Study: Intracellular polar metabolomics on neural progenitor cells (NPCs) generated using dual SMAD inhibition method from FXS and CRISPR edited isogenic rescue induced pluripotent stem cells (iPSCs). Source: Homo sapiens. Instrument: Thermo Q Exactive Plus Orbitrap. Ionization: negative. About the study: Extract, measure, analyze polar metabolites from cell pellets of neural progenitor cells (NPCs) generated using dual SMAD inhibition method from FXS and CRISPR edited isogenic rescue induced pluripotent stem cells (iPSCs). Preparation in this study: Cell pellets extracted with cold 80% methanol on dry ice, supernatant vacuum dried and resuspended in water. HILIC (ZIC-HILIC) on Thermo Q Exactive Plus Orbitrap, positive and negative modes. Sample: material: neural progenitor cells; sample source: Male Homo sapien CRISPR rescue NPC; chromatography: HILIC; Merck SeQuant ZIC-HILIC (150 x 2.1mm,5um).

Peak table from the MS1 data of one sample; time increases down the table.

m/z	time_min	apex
221.012	8.00	1.1e5
138.055	8.00	9.7e4
143.070	8.00	8.7e4
158.035	8.00	8.0e4
180.033	8.00	8.0e4
266.116	8.00	7.4e4
94.971	8.00	7.1e4
217.072	8.00	6.8e4
173.957	8.02	5.8e5
174.954	8.02	4.0e5
122.975	8.02	3.7e5
152.001	8.02	3.6e5
298.990	8.02	1.9e5
135.011	8.02	9.9e4
134.017	8.02	7.3e4
164.071	8.02	7.0e4
366.109	8.03	1.1e5
292.892	8.05	2.3e5
148.990	8.05	1.8e5
94.991	8.05	1.7e5
72.992	8.05	1.7e5
95.012	8.05	1.7e5
118.979	8.05	1.6e5
194.905	8.05	1.5e5
74.992	8.05	1.3e5
190.035	8.05	1.3e5
280.979	8.05	1.0e5
239.023	8.05	8.3e4
163.049	8.05	8.3e4
147.029	8.07	4.5e5
123.901	8.07	2.1e5
157.030	8.07	7.2e4
359.120	8.07	7.2e4
417.189	8.07	6.8e4
367.105	8.08	4.4e5
239.140	8.08	2.1e5
239.065	8.08	6.8e4
176.055	8.10	6.2e5
191.019	8.10	5.8e5
173.045	8.10	4.7e5
237.091	8.10	3.0e5
112.987	8.10	2.3e5
346.056	8.10	2.3e5
120.995	8.10	1.5e5
114.027	8.10	1.1e5
146.024	8.10	1.0e5
206.030	8.10	9.9e4
102.026	8.10	9.4e4
239.077	8.10	9.0e4
203.020	8.10	8.7e4
293.891	8.10	7.4e4
341.009	8.10	6.6e4
397.005	8.12	4.4e5
378.994	8.12	1.8e5
94.991	8.12	1.3e5
335.095	8.12	1.2e5
281.978	8.12	9.4e4
367.082	8.12	8.1e4
329.078	8.12	7.7e4
288.076	8.12	7.0e4
385.092	8.12	6.6e4
190.017	8.14	3.6e5
135.029	8.14	3.4e5
284.268	8.14	2.6e5
147.067	8.14	1.9e5
108.038	8.14	1.6e5
231.098	8.14	1.5e5
148.062	8.14	1.3e5
133.059	8.14	9.5e4
162.077	8.14	9.4e4
329.087	8.14	8.8e4
111.055	8.14	8.4e4
178.061	8.14	7.0e4
320.027	8.17	2.1e5
457.168	8.17	1.9e5
321.024	8.17	1.7e5
276.064	8.17	1.4e5
84.044	8.17	1.3e5
318.076	8.17	1.3e5
124.987	8.17	1.2e5
111.044	8.17	7.3e4
375.950	8.17	6.9e4
218.067	8.19	6.3e5
108.011	8.19	3.5e5
122.032	8.19	2.3e5
79.956	8.19	1.4e5
363.074	8.19	1.1e5
241.012	8.19	1.1e5
250.039	8.19	1.0e5
144.029	8.19	9.9e4
188.093	8.19	8.0e4
97.181	8.19	7.7e4
291.131	8.19	7.7e4
139.003	8.19	7.5e4
337.089	8.19	2.9e5
167.043	8.21	5.9e5
166.022	8.21	5.6e5
146.058	8.21	5.5e5
101.071	8.21	3.8e5
257.078	8.21	3.3e5
